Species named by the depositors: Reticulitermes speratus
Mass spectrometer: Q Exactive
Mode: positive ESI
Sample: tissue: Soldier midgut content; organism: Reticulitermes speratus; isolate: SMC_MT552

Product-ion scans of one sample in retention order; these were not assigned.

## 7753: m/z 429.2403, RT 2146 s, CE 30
(90.977 89) | (115.915 82) | (133.844 92) | (202.241 81) | (327.079 100) |
(327.962 87) | (404.340 99)

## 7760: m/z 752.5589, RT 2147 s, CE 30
(56.087 26) | (57.035 31) | (57.071 85) | (71.086 70) | (85.102 100) |
(141.133 33) | (234.222 62) | (337.975 36) | (504.883 43)

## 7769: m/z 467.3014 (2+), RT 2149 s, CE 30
(73.029 10) | (80.055 8) | (87.045 10) | (89.061 100) | (90.064 4) |
(91.595 13) | (102.068 14) | (107.071 4) | (124.081 6) | (131.071 5) |
(133.086 78) | (134.089 4) | (146.094 8) | (149.117 4) | (155.099 6) |
(164.105 3) | (177.112 26) | (199.126 6) | (203.129 3) | (221.139 4) |
(265.166 3) | (312.880 3) | (318.269 3) | (781.307 3)

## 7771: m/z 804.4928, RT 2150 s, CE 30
(62.064 6) | (109.969 8) | (125.938 7) | (187.890 8) | (201.964 9) |
(210.085 8) | (273.035 8) | (274.882 9) | (349.206 8) | (355.182 8) |
(389.046 8) | (470.950 9) | (520.220 12) | (804.495 100)

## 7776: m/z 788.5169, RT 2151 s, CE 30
(86.097 6) | (125.000 3) | (167.980 13) | (184.074 100) | (185.077 13) |
(185.991 5) | (329.243 4) | (439.223 10) | (443.255 4) | (461.201 3) |
(504.249 5) | (603.537 3) | (788.519 23)

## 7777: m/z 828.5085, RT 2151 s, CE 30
(124.840 14) | (130.969 17) | (152.857 16) | (197.985 29) | (223.973 25) |
(298.819 18) | (319.196 42) | (337.206 44) | (459.218 37) | (473.198 38) |
(477.231 100) | (513.960 18) | (739.449 28) | (782.485 26) | (796.964 20) |
(810.378 21)

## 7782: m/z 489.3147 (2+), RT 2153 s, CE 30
(73.029 9) | (78.808 4) | (80.056 10) | (80.871 4) | (83.026 4) |
(87.045 16) | (89.061 100) | (91.590 8) | (91.595 7) | (96.045 4) |
(102.068 16) | (118.113 4) | (121.440 4) | (124.081 10) | (132.712 4) |
(133.086 81) | (134.089 5) | (146.094 5) | (149.118 7) | (155.099 6) |
(177.112 30) | (221.139 8) | (327.253 7) | (715.559 4)

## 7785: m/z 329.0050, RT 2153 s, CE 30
(98.985 100) | (159.042 7) | (174.993 9) | (176.990 3) | (184.970 12) |
(227.016 3)

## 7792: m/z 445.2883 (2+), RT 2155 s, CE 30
(69.071 4) | (69.732 3) | (71.086 3) | (73.029 9) | (73.066 4) |
(79.460 4) | (80.055 14) | (87.045 7) | (89.061 100) | (90.064 4) |
(90.342 4) | (91.058 5) | (91.591 7) | (91.596 5) | (102.069 12) |
(107.071 4) | (108.513 5) | (124.081 6) | (127.330 4) | (133.086 70) |
(139.112 4) | (155.099 7) | (177.113 22) | (199.125 6) | (203.128 39) |
(204.131 4) | (220.652 4) | (239.150 4) | (248.693 4) | (359.030 9) |
(459.049 4) | (759.223 5) | (849.027 4)

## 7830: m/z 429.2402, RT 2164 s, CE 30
(61.962 65) | (88.108 62) | (89.008 66) | (90.977 100) | (92.007 63) |
(114.895 63) | (126.852 60) | (196.959 75)

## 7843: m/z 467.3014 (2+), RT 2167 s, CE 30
(73.029 7) | (80.055 6) | (87.045 13) | (89.060 100) | (90.064 4) |
(91.590 7) | (91.596 6) | (102.068 11) | (107.071 5) | (124.081 7) |
(133.086 67) | (134.089 4) | (155.100 4) | (164.105 3) | (175.098 4) |
(177.113 34) | (178.116 3) | (221.139 4) | (734.966 3)

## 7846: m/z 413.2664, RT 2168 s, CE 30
(55.956 13) | (59.933 15) | (183.070 18) | (226.966 18) | (247.198 15) |
(251.003 80) | (269.014 100) | (311.061 35) | (344.834 17)

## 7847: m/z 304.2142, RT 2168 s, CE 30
(69.071 29) | (111.117 100) | (112.121 8) | (199.170 7)

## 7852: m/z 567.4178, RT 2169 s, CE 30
(52.566 24) | (55.281 21) | (56.245 21) | (61.473 23) | (72.744 26) |
(84.983 24) | (91.595 100) | (99.350 34) | (150.992 28) | (157.401 31) |
(159.612 28)

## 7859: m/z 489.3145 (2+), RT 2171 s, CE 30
(70.798 4) | (73.029 7) | (80.055 8) | (87.045 12) | (87.582 4) |
(89.060 100) | (90.064 4) | (91.593 14) | (102.068 12) | (124.081 16) |
(133.086 76) | (134.090 6) | (149.118 8) | (155.099 8) | (175.096 4) |
(177.113 29) | (198.805 5) | (303.147 5) | (311.295 5) | (331.190 4) |
(348.569 5) | (514.416 5) | (915.280 5)

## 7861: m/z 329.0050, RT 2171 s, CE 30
(98.985 100) | (159.042 10) | (174.992 9) | (184.969 13) | (227.016 5)

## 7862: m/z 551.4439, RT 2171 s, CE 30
(66.945 12) | (85.864 11) | (265.960 13) | (347.757 14) | (548.091 13) |
(551.444 100)

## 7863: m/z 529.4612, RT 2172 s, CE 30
(67.055 45) | (69.071 62) | (81.071 59) | (85.874 33) | (95.086 79) |
(105.070 100) | (107.086 64) | (109.102 38) | (131.086 53) | (131.852 35) |
(133.101 55) | (145.101 82) | (147.117 91) | (159.117 50) | (171.117 49) |
(173.133 54) | (185.132 79)

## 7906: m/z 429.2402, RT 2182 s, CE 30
(124.010 75) | (178.107 79) | (194.132 74) | (280.738 75) | (327.078 100)

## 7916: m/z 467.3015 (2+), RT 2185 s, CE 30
(73.029 13) | (73.066 6) | (73.729 3) | (80.056 9) | (80.060 3) |
(82.936 3) | (87.045 17) | (89.061 100) | (90.064 4) | (91.592 16) |
(93.431 3) | (102.068 14) | (107.071 6) | (124.081 10) | (133.086 93) |
(149.118 7) | (155.099 5) | (177.112 34) | (221.137 6) | (230.111 4) |
(265.167 4) | (281.725 4) | (283.175 8) | (354.208 4) | (470.669 4)

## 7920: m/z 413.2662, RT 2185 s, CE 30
(196.893 18) | (226.967 29) | (249.866 17) | (251.004 62) | (269.014 100) |
(311.061 29) | (329.850 17) | (386.816 14) | (413.268 24)

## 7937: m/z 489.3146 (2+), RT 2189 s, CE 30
(70.389 4) | (72.671 3) | (73.029 10) | (73.065 5) | (77.308 3) |
(87.045 13) | (89.060 100) | (90.064 6) | (91.592 16) | (91.597 4) |
(102.068 18) | (102.115 4) | (107.071 7) | (124.081 12) | (131.070 4) |
(133.086 78) | (134.089 4) | (135.107 4) | (149.118 7) | (155.099 12) |
(155.601 4) | (177.112 30) | (221.139 7) | (283.180 6) | (327.253 7) |
(466.942 5) | (523.082 4)

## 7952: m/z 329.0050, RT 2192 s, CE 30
(98.985 100) | (159.042 7) | (174.993 9) | (176.990 4) | (184.969 17)

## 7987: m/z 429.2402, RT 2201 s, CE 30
(69.882 90) | (69.961 97) | (202.917 94) | (210.152 100)

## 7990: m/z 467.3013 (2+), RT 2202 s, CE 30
(65.338 3) | (73.029 9) | (73.065 3) | (80.055 11) | (87.045 12) |
(87.081 4) | (88.868 3) | (89.061 100) | (90.064 5) | (91.591 9) |
(91.597 6) | (102.068 11) | (107.071 5) | (124.081 8) | (133.086 85) |
(134.089 4) | (146.094 5) | (149.118 7) | (155.099 15) | (175.097 3) |
(177.112 26) | (199.126 5) | (221.139 8) | (348.995 3) | (370.001 3) |
(372.734 3) | (407.140 3) | (450.013 3) | (598.701 4)

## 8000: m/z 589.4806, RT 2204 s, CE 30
(52.893 12) | (62.892 12) | (111.126 20) | (141.182 14) | (260.233 15) |
(563.962 19) | (589.478 100)

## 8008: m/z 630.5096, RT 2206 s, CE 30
(69.071 100) | (81.071 74) | (83.086 45) | (95.086 45) | (105.070 48) |
(107.086 55) | (109.102 62) | (119.087 44) | (121.102 79) | (145.102 57) |
(147.117 57) | (159.118 54) | (173.133 87) | (229.196 72) | (367.284 75)

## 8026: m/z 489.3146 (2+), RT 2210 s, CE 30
(73.029 12) | (80.055 9) | (87.045 16) | (89.061 100) | (91.593 20) |
(92.153 4) | (100.628 4) | (102.068 6) | (119.965 4) | (120.422 3) |
(124.081 11) | (130.111 4) | (131.071 4) | (133.086 76) | (134.089 10) |
(149.118 7) | (155.099 9) | (169.002 4) | (177.113 26) | (187.251 4) |
(221.139 4) | (290.805 4) | (308.118 4) | (327.255 8) | (441.968 5) |
(499.650 5) | (708.671 4) | (811.644 5)

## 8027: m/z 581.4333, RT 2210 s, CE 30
(55.183 14) | (62.570 14) | (62.857 12) | (65.497 13) | (91.593 100) |
(96.751 14) | (134.568 13) | (198.519 15) | (283.747 16) | (489.547 20)

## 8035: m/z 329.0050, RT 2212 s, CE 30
(98.985 100) | (159.042 9) | (174.992 11) | (184.970 11) | (227.017 4)

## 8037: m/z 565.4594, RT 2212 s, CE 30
(51.965 8) | (52.936 9) | (54.963 8) | (89.061 12) | (116.118 10) |
(159.905 11) | (177.829 13) | (224.841 11) | (236.238 38) | (264.270 27) |
(565.463 100)

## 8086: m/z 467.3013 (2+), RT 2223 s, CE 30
(73.029 10) | (73.065 4) | (80.055 11) | (87.045 14) | (89.061 100) |
(91.593 11) | (102.068 13) | (107.071 7) | (124.081 10) | (133.086 82) |
(134.090 6) | (146.095 5) | (149.117 5) | (155.100 9) | (177.112 31) |
(199.125 7) | (221.139 7) | (305.848 3) | (765.389 4)

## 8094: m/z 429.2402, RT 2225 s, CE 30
(78.902 39) | (97.883 38) | (184.011 41) | (224.248 40) | (327.080 100)

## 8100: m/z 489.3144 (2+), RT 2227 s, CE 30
(73.029 8) | (80.055 13) | (87.045 13) | (89.061 100) | (91.595 6) |
(102.068 9) | (107.071 7) | (124.081 11) | (131.071 4) | (133.086 78) |
(134.090 5) | (137.770 4) | (155.099 12) | (157.527 4) | (173.972 4) |
(177.113 26) | (180.298 5) | (185.955 4) | (199.127 9) | (212.667 4) |
(302.029 5) | (327.253 9) | (358.643 5) | (682.802 4) | (844.022 6)

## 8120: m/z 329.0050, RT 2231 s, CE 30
(98.985 100) | (159.042 10) | (174.993 12) | (176.990 5) | (184.971 8) |
(227.018 4)

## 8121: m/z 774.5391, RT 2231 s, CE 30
(71.085 7) | (74.951 7) | (124.938 6) | (159.076 8) | (163.128 7) |
(167.980 29) | (168.807 7) | (184.074 100) | (185.990 15) | (200.773 7) |
(271.103 7) | (295.262 7) | (346.395 8) | (351.220 6) | (469.128 8) |
(527.868 8) | (605.553 10) | (774.543 63)

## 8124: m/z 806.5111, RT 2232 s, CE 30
(183.955 10) | (184.075 7) | (200.029 7) | (201.965 16) | (239.186 6) |
(317.872 7) | (522.237 14) | (623.161 9) | (745.857 7) | (788.059 7) |
(806.505 100)

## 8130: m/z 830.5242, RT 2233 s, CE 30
(187.059 12) | (197.984 20) | (321.209 20) | (339.221 21) | (341.306 15) |
(366.194 13) | (444.220 33) | (459.218 21) | (475.214 34) | (476.221 16) |
(477.231 100) | (478.237 15) | (495.238 22) | (678.742 15) | (741.466 20) |
(784.522 63) | (785.516 17)

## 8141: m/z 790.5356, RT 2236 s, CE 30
(86.097 7) | (167.980 10) | (184.074 100) | (185.077 19) | (185.991 4) |
(186.079 4) | (441.238 5) | (506.262 6) | (605.555 3) | (790.530 24)

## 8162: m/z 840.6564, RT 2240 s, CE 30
(61.960 26) | (67.055 82) | (81.070 44) | (109.102 100) | (135.116 33) |
(182.038 29) | (184.074 50) | (394.429 37) | (471.441 37) | (493.387 47) |
(668.449 43) | (677.060 38)
